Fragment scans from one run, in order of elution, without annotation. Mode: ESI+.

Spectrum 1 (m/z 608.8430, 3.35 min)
    Mz 109.0274, int 63
    Mz 113.0588, int 32
    Mz 127.0392, int 35
    Mz 137.0222, int 36
    Mz 141.0549, int 100
    Mz 169.0507, int 29
    Mz 187.0570, int 50
    Mz 358.7754, int 60
    Mz 360.7726, int 35
    Mz 466.7988, int 28

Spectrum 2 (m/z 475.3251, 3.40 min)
    Mz 156.0795, int 12
    Mz 157.0981, int 12
    Mz 201.9516, int 12
    Mz 207.0315, int 11
    Mz 237.1105, int 12
    Mz 241.0709, int 10
    Mz 285.0642, int 12
    Mz 346.2102, int 11
    Mz 394.8002, int 11
    Mz 475.3247, int 100

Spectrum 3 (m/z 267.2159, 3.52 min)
    Mz 97.1015, int 34
    Mz 114.0323, int 16
    Mz 123.0884, int 16
    Mz 126.1032, int 100
    Mz 127.1048, int 21
    Mz 143.1387, int 16
    Mz 193.9134, int 16
    Mz 208.1735, int 15
    Mz 243.0431, int 15
    Mz 267.2198, int 17

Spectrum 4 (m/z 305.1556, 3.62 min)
    Mz 101.0589, int 13
    Mz 113.0594, int 17
    Mz 155.0319, int 16
    Mz 165.0535, int 17
    Mz 227.8916, int 15
    Mz 238.9033, int 21
    Mz 262.9276, int 14
    Mz 266.0282, int 15
    Mz 280.9459, int 16
    Mz 305.1562, int 100

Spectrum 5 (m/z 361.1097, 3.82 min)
    Mz 101.9492, int 17
    Mz 137.0417, int 17
    Mz 163.9689, int 17
    Mz 194.9041, int 17
    Mz 288.0631, int 17
    Mz 289.0662, int 22
    Mz 290.0996, int 16
    Mz 302.0747, int 100
    Mz 303.0815, int 15
    Mz 361.1134, int 61

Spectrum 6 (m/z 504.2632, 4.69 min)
    Mz 189.0117, int 7
    Mz 224.9330, int 7
    Mz 257.1734, int 6
    Mz 313.2442, int 8
    Mz 331.1468, int 6
    Mz 406.2424, int 7
    Mz 440.2422, int 6
    Mz 486.3246, int 6
    Mz 488.2802, int 6
    Mz 504.2654, int 100

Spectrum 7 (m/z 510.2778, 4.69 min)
    Mz 198.1374, int 7
    Mz 209.0780, int 7
    Mz 337.2461, int 8
    Mz 412.2824, int 10
    Mz 440.2263, int 8
    Mz 456.2576, int 17
    Mz 474.2585, int 12
    Mz 475.2482, int 10
    Mz 504.2669, int 15
    Mz 510.2817, int 100

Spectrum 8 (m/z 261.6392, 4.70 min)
    Mz 103.0290, int 88
    Mz 113.9834, int 74
    Mz 158.9718, int 75
    Mz 163.0577, int 88
    Mz 207.0943, int 77
    Mz 210.1095, int 88
    Mz 222.0530, int 82
    Mz 234.1074, int 100
    Mz 244.1146, int 90
    Mz 253.1330, int 100

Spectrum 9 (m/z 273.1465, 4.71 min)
    Mz 113.9864, int 43
    Mz 150.0100, int 32
    Mz 152.0629, int 28
    Mz 176.0645, int 27
    Mz 213.1291, int 34
    Mz 220.1119, int 36
    Mz 222.1348, int 36
    Mz 235.1217, int 44
    Mz 244.1273, int 100
    Mz 271.1869, int 40

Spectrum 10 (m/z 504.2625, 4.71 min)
    Mz 129.0677, int 14
    Mz 228.1832, int 13
    Mz 293.1717, int 11
    Mz 313.1914, int 11
    Mz 366.0836, int 12
    Mz 438.8578, int 14
    Mz 486.2600, int 23
    Mz 494.8542, int 14
    Mz 502.4722, int 16
    Mz 504.2656, int 100

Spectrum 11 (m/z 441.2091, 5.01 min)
    Mz 107.0837, int 6
    Mz 107.9628, int 6
    Mz 140.0114, int 6
    Mz 184.0727, int 7
    Mz 228.9651, int 6
    Mz 324.8354, int 6
    Mz 336.1922, int 6
    Mz 342.2327, int 6
    Mz 424.1691, int 7
    Mz 441.2107, int 100

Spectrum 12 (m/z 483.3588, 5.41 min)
    Mz 113.0388, int 16
    Mz 133.9857, int 10
    Mz 171.0809, int 14
    Mz 197.1994, int 23
    Mz 281.2567, int 100
    Mz 393.3020, int 11
    Mz 451.3353, int 59
    Mz 452.3331, int 10
    Mz 452.3438, int 21
    Mz 453.3397, int 15

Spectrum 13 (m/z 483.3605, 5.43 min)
    Mz 181.0986, int 14
    Mz 197.2029, int 25
    Mz 233.0365, int 17
    Mz 281.2581, int 100
    Mz 282.2637, int 29
    Mz 367.2952, int 17
    Mz 395.3017, int 13
    Mz 451.3336, int 56
    Mz 452.3380, int 43
    Mz 459.4854, int 13

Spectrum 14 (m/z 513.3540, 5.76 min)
    Mz 121.0980, int 13
    Mz 137.0996, int 10
    Mz 161.1317, int 11
    Mz 240.8786, int 13
    Mz 259.8928, int 10
    Mz 300.9850, int 13
    Mz 302.2534, int 15
    Mz 313.1801, int 11
    Mz 338.1909, int 12
    Mz 513.3590, int 100

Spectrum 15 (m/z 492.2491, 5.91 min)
    Mz 109.1053, int 6
    Mz 147.1169, int 6
    Mz 223.0624, int 6
    Mz 293.1682, int 6
    Mz 365.1702, int 8
    Mz 423.1454, int 7
    Mz 435.2960, int 7
    Mz 449.2622, int 6
    Mz 455.1278, int 7
    Mz 492.2474, int 100

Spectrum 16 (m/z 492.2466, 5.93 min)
    Mz 119.0851, int 4
    Mz 129.1149, int 4
    Mz 163.0015, int 4
    Mz 202.0161, int 4
    Mz 212.0580, int 4
    Mz 236.2066, int 4
    Mz 256.1295, int 4
    Mz 305.1113, int 4
    Mz 474.2730, int 5
    Mz 492.2502, int 100

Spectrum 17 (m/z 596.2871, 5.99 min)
    Mz 107.9648, int 9
    Mz 158.9589, int 8
    Mz 336.9367, int 8
    Mz 347.1318, int 9
    Mz 365.1695, int 10
    Mz 507.3446, int 9
    Mz 548.3555, int 9
    Mz 566.2768, int 8
    Mz 593.2556, int 8
    Mz 596.2848, int 100

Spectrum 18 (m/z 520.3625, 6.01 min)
    Mz 184.0730, int 12
    Mz 190.1653, int 13
    Mz 236.1497, int 35
    Mz 329.1398, int 20
    Mz 335.9043, int 12
    Mz 377.1670, int 14
    Mz 395.4643, int 15
    Mz 463.0291, int 13
    Mz 463.2947, int 14
    Mz 520.3656, int 100

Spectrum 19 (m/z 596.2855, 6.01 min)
    Mz 183.0429, int 14
    Mz 221.1286, int 22
    Mz 255.1316, int 14
    Mz 382.8349, int 15
    Mz 403.0037, int 16
    Mz 413.0091, int 15
    Mz 454.2536, int 14
    Mz 522.2644, int 13
    Mz 578.2628, int 15
    Mz 596.2900, int 100

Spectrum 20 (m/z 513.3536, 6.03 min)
    Mz 104.1118, int 5
    Mz 298.0754, int 5
    Mz 318.9980, int 4
    Mz 323.1346, int 5
    Mz 336.8611, int 5
    Mz 457.2155, int 6
    Mz 478.2876, int 4
    Mz 495.3317, int 4
    Mz 510.4215, int 4
    Mz 513.3561, int 100

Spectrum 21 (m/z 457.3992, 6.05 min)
    Mz 112.0769, int 13
    Mz 116.0712, int 62
    Mz 158.0801, int 60
    Mz 175.1453, int 9
    Mz 373.1380, int 10
    Mz 380.3152, int 33
    Mz 381.3136, int 13
    Mz 398.3286, int 72
    Mz 399.3287, int 29
    Mz 457.3998, int 100

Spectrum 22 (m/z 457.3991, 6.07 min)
    Mz 97.1011, int 30
    Mz 112.0754, int 39
    Mz 116.0706, int 81
    Mz 120.0885, int 16
    Mz 158.0815, int 80
    Mz 167.1430, int 16
    Mz 380.3143, int 68
    Mz 398.3283, int 100
    Mz 399.3279, int 24
    Mz 457.4036, int 79

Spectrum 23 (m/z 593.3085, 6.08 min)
    Mz 104.1093, int 35
    Mz 146.9769, int 25
    Mz 368.8415, int 17
    Mz 473.2655, int 17
    Mz 474.2710, int 22
    Mz 531.2437, int 31
    Mz 532.2579, int 24
    Mz 533.2775, int 39
    Mz 590.3224, int 18
    Mz 593.3096, int 100

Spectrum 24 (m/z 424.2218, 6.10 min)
    Mz 111.0471, int 9
    Mz 130.0871, int 12
    Mz 184.0731, int 9
    Mz 227.9098, int 10
    Mz 231.1208, int 10
    Mz 249.9420, int 10
    Mz 279.2673, int 11
    Mz 388.2495, int 33
    Mz 390.2624, int 13
    Mz 424.2239, int 100

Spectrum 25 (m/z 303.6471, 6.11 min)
    Mz 183.1212, int 72
    Mz 184.0700, int 78
    Mz 212.2364, int 74
    Mz 213.2425, int 72
    Mz 237.1625, int 74
    Mz 247.1653, int 78
    Mz 250.1403, int 79
    Mz 255.1700, int 75
    Mz 262.9310, int 79
    Mz 282.0379, int 100

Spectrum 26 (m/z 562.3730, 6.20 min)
    Mz 102.0679, int 13
    Mz 104.1080, int 52
    Mz 288.9417, int 15
    Mz 295.2204, int 14
    Mz 331.1619, int 16
    Mz 399.1862, int 15
    Mz 429.2394, int 16
    Mz 432.2753, int 14
    Mz 548.2739, int 15
    Mz 562.3743, int 100

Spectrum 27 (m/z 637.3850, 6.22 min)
    Mz 129.9874, int 16
    Mz 235.0922, int 15
    Mz 264.2106, int 14
    Mz 289.1526, int 100
    Mz 369.2003, int 20
    Mz 371.2192, int 18
    Mz 373.2269, int 14
    Mz 493.3240, int 15
    Mz 532.2225, int 14
    Mz 533.2881, int 14

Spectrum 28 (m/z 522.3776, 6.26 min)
    Mz 144.1010, int 17
    Mz 184.0744, int 30
    Mz 236.1676, int 14
    Mz 259.1242, int 14
    Mz 343.9403, int 15
    Mz 379.2265, int 14
    Mz 484.3435, int 15
    Mz 491.2355, int 14
    Mz 520.2815, int 68
    Mz 522.3820, int 100

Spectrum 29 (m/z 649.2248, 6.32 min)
    Mz 238.0642, int 16
    Mz 302.2159, int 16
    Mz 375.1676, int 16
    Mz 389.7191, int 16
    Mz 431.1497, int 15
    Mz 470.8733, int 18
    Mz 522.2736, int 19
    Mz 593.2810, int 17
    Mz 633.3654, int 16
    Mz 649.2263, int 100

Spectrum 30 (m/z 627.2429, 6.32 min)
    Mz 129.0563, int 13
    Mz 278.9114, int 13
    Mz 337.1772, int 13
    Mz 347.0583, int 13
    Mz 357.1447, int 15
    Mz 361.2295, int 18
    Mz 396.9618, int 16
    Mz 481.1873, int 100
    Mz 482.1897, int 27
    Mz 483.2791, int 13

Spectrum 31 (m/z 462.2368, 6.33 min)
    Mz 153.0656, int 10
    Mz 161.0560, int 8
    Mz 191.9973, int 9
    Mz 257.1571, int 8
    Mz 274.9171, int 9
    Mz 378.8807, int 9
    Mz 379.0783, int 9
    Mz 415.1875, int 11
    Mz 460.2251, int 11
    Mz 462.2372, int 100

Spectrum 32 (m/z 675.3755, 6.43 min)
    Mz 288.9140, int 18
    Mz 301.9461, int 19
    Mz 317.9676, int 22
    Mz 334.9275, int 26
    Mz 337.1127, int 22
    Mz 386.1519, int 16
    Mz 436.8669, int 18
    Mz 512.8066, int 18
    Mz 542.8108, int 18
    Mz 675.3763, int 100

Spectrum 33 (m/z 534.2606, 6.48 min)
    Mz 118.0515, int 11
    Mz 160.0725, int 9
    Mz 167.1053, int 12
    Mz 350.8984, int 12
    Mz 371.1689, int 10
    Mz 422.8258, int 11
    Mz 457.1889, int 10
    Mz 489.1986, int 10
    Mz 516.2325, int 16
    Mz 534.2626, int 100

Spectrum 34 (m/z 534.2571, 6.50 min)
    Mz 104.1033, int 15
    Mz 124.1127, int 16
    Mz 262.9307, int 13
    Mz 281.0992, int 16
    Mz 305.0039, int 13
    Mz 333.2032, int 13
    Mz 425.2850, int 14
    Mz 467.3127, int 15
    Mz 519.2405, int 16
    Mz 534.2559, int 100

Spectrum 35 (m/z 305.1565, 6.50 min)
    Mz 119.0831, int 14
    Mz 145.1025, int 14
    Mz 167.8186, int 14
    Mz 173.0721, int 14
    Mz 237.1438, int 14
    Mz 239.1247, int 16
    Mz 246.1304, int 21
    Mz 257.1828, int 15
    Mz 258.1252, int 14
    Mz 305.1585, int 100

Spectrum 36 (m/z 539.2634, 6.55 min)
    Mz 107.9672, int 14
    Mz 282.2788, int 11
    Mz 312.6989, int 14
    Mz 361.1015, int 14
    Mz 424.3342, int 14
    Mz 479.3241, int 12
    Mz 510.2558, int 12
    Mz 511.2569, int 21
    Mz 537.3450, int 11
    Mz 539.2662, int 100

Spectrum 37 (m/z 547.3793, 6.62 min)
    Mz 159.0567, int 14
    Mz 256.9016, int 17
    Mz 295.1302, int 21
    Mz 356.9033, int 17
    Mz 414.2792, int 16
    Mz 433.1718, int 14
    Mz 478.2598, int 15
    Mz 488.3005, int 16
    Mz 519.3109, int 17
    Mz 547.3824, int 100

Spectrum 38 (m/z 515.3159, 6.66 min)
    Mz 104.1096, int 18
    Mz 175.9561, int 20
    Mz 185.0516, int 18
    Mz 233.0792, int 17
    Mz 333.1306, int 19
    Mz 453.2972, int 32
    Mz 454.2984, int 51
    Mz 455.3421, int 20
    Mz 459.2667, int 20
    Mz 515.3191, int 100

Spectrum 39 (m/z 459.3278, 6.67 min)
    Mz 143.0587, int 15
    Mz 189.1622, int 16
    Mz 231.9079, int 14
    Mz 303.2478, int 14
    Mz 310.8815, int 17
    Mz 347.1917, int 13
    Mz 373.2502, int 14
    Mz 409.1033, int 13
    Mz 457.2721, int 17
    Mz 459.3319, int 100

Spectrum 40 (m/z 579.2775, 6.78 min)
    Mz 105.0038, int 3
    Mz 205.0317, int 3
    Mz 246.0588, int 3
    Mz 301.1445, int 5
    Mz 309.1162, int 100
    Mz 310.1220, int 15
    Mz 311.1410, int 4
    Mz 327.1294, int 32
    Mz 328.1328, int 8
    Mz 329.1495, int 5

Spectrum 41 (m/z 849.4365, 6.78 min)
    Mz 307.0942, int 7
    Mz 309.1172, int 100
    Mz 310.1169, int 27
    Mz 311.1198, int 5
    Mz 313.1527, int 3
    Mz 325.1141, int 8
    Mz 327.1268, int 33
    Mz 328.1295, int 7
    Mz 442.7604, int 3
    Mz 786.5047, int 3

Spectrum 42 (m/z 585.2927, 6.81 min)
    Mz 111.0388, int 18
    Mz 158.9594, int 18
    Mz 277.1895, int 20
    Mz 299.1071, int 22
    Mz 313.1121, int 25
    Mz 315.1291, int 100
    Mz 316.1352, int 32
    Mz 348.2574, int 18
    Mz 464.0882, int 18
    Mz 583.4149, int 19

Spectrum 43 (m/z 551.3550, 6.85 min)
    Mz 107.9734, int 19
    Mz 173.1273, int 18
    Mz 184.0715, int 19
    Mz 210.9326, int 18
    Mz 247.2029, int 18
    Mz 263.1441, int 18
    Mz 341.0858, int 22
    Mz 364.2964, int 19
    Mz 373.2661, int 22
    Mz 551.3597, int 100

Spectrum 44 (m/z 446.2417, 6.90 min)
    Mz 157.0430, int 12
    Mz 200.0271, int 10
    Mz 256.0925, int 14
    Mz 289.1373, int 10
    Mz 290.1501, int 15
    Mz 302.1052, int 14
    Mz 320.8807, int 13
    Mz 350.2355, int 14
    Mz 389.3026, int 17
    Mz 446.2414, int 100

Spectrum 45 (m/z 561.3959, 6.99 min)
    Mz 215.0831, int 19
    Mz 218.8706, int 15
    Mz 220.9394, int 16
    Mz 271.1096, int 15
    Mz 347.2661, int 15
    Mz 350.9026, int 18
    Mz 474.2827, int 15
    Mz 501.2899, int 15
    Mz 502.2750, int 24
    Mz 561.4012, int 100

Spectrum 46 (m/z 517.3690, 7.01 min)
    Mz 158.9627, int 11
    Mz 165.0406, int 12
    Mz 205.0771, int 12
    Mz 226.9550, int 14
    Mz 384.2453, int 16
    Mz 405.2479, int 12
    Mz 430.2737, int 14
    Mz 496.3911, int 13
    Mz 515.3034, int 11
    Mz 517.3740, int 100

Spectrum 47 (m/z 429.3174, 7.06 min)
    Mz 121.1046, int 8
    Mz 158.9665, int 7
    Mz 222.9283, int 8
    Mz 226.9459, int 10
    Mz 232.9270, int 9
    Mz 276.9005, int 7
    Mz 295.1612, int 7
    Mz 376.1120, int 9
    Mz 405.1674, int 8
    Mz 429.3185, int 100

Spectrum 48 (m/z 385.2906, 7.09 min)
    Mz 121.0697, int 13
    Mz 135.0175, int 14
    Mz 165.1301, int 12
    Mz 177.0930, int 12
    Mz 197.0797, int 15
    Mz 219.9670, int 15
    Mz 220.9125, int 13
    Mz 232.9272, int 19
    Mz 252.0984, int 15
    Mz 385.2903, int 100

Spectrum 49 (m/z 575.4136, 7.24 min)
    Mz 97.1013, int 12
    Mz 111.1205, int 15
    Mz 292.1469, int 14
    Mz 304.9123, int 15
    Mz 370.8704, int 14
    Mz 395.8445, int 12
    Mz 439.9216, int 13
    Mz 516.2377, int 11
    Mz 571.1781, int 12
    Mz 575.4180, int 100

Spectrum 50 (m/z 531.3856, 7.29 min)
    Mz 122.0705, int 18
    Mz 254.1189, int 19
    Mz 265.1528, int 15
    Mz 278.1710, int 15
    Mz 288.9279, int 19
    Mz 324.8846, int 17
    Mz 333.1565, int 14
    Mz 396.1141, int 16
    Mz 459.3115, int 17
    Mz 531.3904, int 100

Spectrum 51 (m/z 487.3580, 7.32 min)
    Mz 207.1058, int 13
    Mz 220.9394, int 30
    Mz 226.9433, int 10
    Mz 259.1015, int 11
    Mz 269.1275, int 10
    Mz 305.1362, int 10
    Mz 336.9193, int 10
    Mz 351.2793, int 12
    Mz 485.3289, int 11
    Mz 487.3611, int 100

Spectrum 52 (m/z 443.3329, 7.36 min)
    Mz 167.1052, int 13
    Mz 174.0894, int 16
    Mz 181.1549, int 17
    Mz 223.0207, int 12
    Mz 251.1798, int 15
    Mz 297.1174, int 12
    Mz 337.0286, int 12
    Mz 358.7825, int 12
    Mz 386.2966, int 13
    Mz 443.3317, int 100

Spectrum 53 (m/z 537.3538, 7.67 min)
    Mz 198.0871, int 5
    Mz 200.9403, int 5
    Mz 200.9629, int 9
    Mz 231.1320, int 11
    Mz 232.1385, int 5
    Mz 353.1320, int 5
    Mz 477.3342, int 20
    Mz 478.3340, int 6
    Mz 535.3223, int 8
    Mz 537.3538, int 100

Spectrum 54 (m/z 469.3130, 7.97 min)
    Mz 158.9640, int 12
    Mz 169.0298, int 12
    Mz 200.9528, int 31
    Mz 288.9103, int 13
    Mz 312.6945, int 17
    Mz 325.1967, int 16
    Mz 347.2989, int 13
    Mz 402.2724, int 14
    Mz 464.9834, int 13
    Mz 469.3137, int 100

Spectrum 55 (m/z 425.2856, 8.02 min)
    Mz 153.0484, int 12
    Mz 164.9000, int 14
    Mz 220.9342, int 28
    Mz 242.9156, int 12
    Mz 243.2228, int 17
    Mz 301.1360, int 16
    Mz 315.2372, int 11
    Mz 397.2510, int 12
    Mz 422.8546, int 13
    Mz 425.2857, int 100

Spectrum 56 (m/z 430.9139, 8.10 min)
    Mz 158.9641, int 61
    Mz 159.9614, int 17
    Mz 226.9521, int 100
    Mz 235.1347, int 17
    Mz 295.9349, int 14
    Mz 317.1452, int 15
    Mz 373.3076, int 14
    Mz 428.2485, int 23
    Mz 429.2678, int 15
    Mz 429.3122, int 15

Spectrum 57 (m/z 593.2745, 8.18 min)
    Mz 264.0749, int 3
    Mz 330.9228, int 3
    Mz 467.3438, int 3
    Mz 533.2493, int 5
    Mz 534.2459, int 4
    Mz 543.2245, int 3
    Mz 553.1401, int 3
    Mz 564.2363, int 4
    Mz 591.2723, int 3
    Mz 593.2789, int 100

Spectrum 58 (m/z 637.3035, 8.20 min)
    Mz 226.9518, int 29
    Mz 362.9365, int 17
    Mz 363.2218, int 20
    Mz 416.0846, int 16
    Mz 525.1818, int 24
    Mz 526.1815, int 19
    Mz 552.2807, int 16
    Mz 581.2421, int 100
    Mz 582.2397, int 40
    Mz 637.2973, int 45

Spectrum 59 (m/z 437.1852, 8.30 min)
    Mz 107.9690, int 17
    Mz 177.0002, int 18
    Mz 191.0938, int 20
    Mz 259.0851, int 15
    Mz 263.1629, int 18
    Mz 301.2120, int 100
    Mz 302.2143, int 23
    Mz 304.2290, int 26
    Mz 351.2041, int 15
    Mz 393.2467, int 14

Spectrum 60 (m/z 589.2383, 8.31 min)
    Mz 158.9640, int 15
    Mz 175.0358, int 16
    Mz 223.1067, int 16
    Mz 295.1931, int 30
    Mz 301.2614, int 16
    Mz 313.2004, int 30
    Mz 377.2631, int 16
    Mz 545.2501, int 30
    Mz 587.2313, int 45
    Mz 589.2422, int 100

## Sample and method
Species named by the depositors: Scleractinia
Mass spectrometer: maXis
Preparation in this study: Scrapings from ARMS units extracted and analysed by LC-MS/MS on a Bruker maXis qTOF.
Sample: method: maXis qTOF LC-MS; setting: coral reef with pH gradient, Papua New Guinea; material: ARMS unit scrapings
Data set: Papua New Guinea pH gradient ARMS
MassIVE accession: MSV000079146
